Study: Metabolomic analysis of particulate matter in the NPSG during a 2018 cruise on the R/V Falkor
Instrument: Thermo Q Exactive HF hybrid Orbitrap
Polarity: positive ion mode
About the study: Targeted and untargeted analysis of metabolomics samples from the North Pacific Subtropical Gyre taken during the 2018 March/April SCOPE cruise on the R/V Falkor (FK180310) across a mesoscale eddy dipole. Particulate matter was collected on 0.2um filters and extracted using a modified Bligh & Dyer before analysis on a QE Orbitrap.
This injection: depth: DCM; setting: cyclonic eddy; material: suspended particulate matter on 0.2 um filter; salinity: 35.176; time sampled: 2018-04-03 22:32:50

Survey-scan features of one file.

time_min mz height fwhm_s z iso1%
8.37 360.202 5.5e4 19 - -
8.37 142.007 4.3e4 10 - -
8.37 184.097 3.7e4 7 - -
8.39 160.133 2.5e5 25 - -
8.39 242.223 1.1e5 19 - -
8.39 734.044 5.1e4 16 - -
8.39 119.069 4.6e4 19 - -
8.40 137.052 2.2e5 11 - -
8.40 101.071 6.5e4 37 - -
8.40 222.991 6.3e4 32 - -
8.40 185.154 5.1e4 10 - -
8.40 228.159 5.0e4 42 - -
8.40 410.239 4.0e4 13 - -
8.40 227.290 3.9e4 10 - -
8.40 175.112 3.6e4 5 - -
8.42 380.003 5.0e4 27 - -
8.42 106.066 4.3e4 7 - -
8.42 237.112 3.7e4 5 - -
8.42 84.045 3.1e4 6 - -
8.43 191.074 8.7e4 25 - -
8.43 735.042 5.1e4 33 - -
8.43 118.123 4.3e4 8 - -
8.46 133.101 5.3e4 41 - -
8.46 232.118 4.0e4 23 - -
8.48 382.000 1.1e5 45 - -
8.48 93.041 4.8e4 91 - -
8.48 141.067 4.4e4 10 - -
8.48 237.148 4.0e4 5 - -
8.48 85.029 3.5e4 9 - -
8.49 216.123 4.7e4 6 - -
8.54 222.116 8.5e4 17 - -
8.54 364.197 5.2e4 29 - -
8.54 287.149 4.9e4 6 - -
8.54 138.103 4.2e4 10 - -
8.54 318.155 4.1e4 8 - -
8.54 144.066 4.1e4 18 - -
8.56 161.092 9.9e4 20 - -
8.56 576.032 7.3e4 19 - -
8.56 106.066 3.5e4 6 - -
8.57 88.113 2.3e5 19 - -
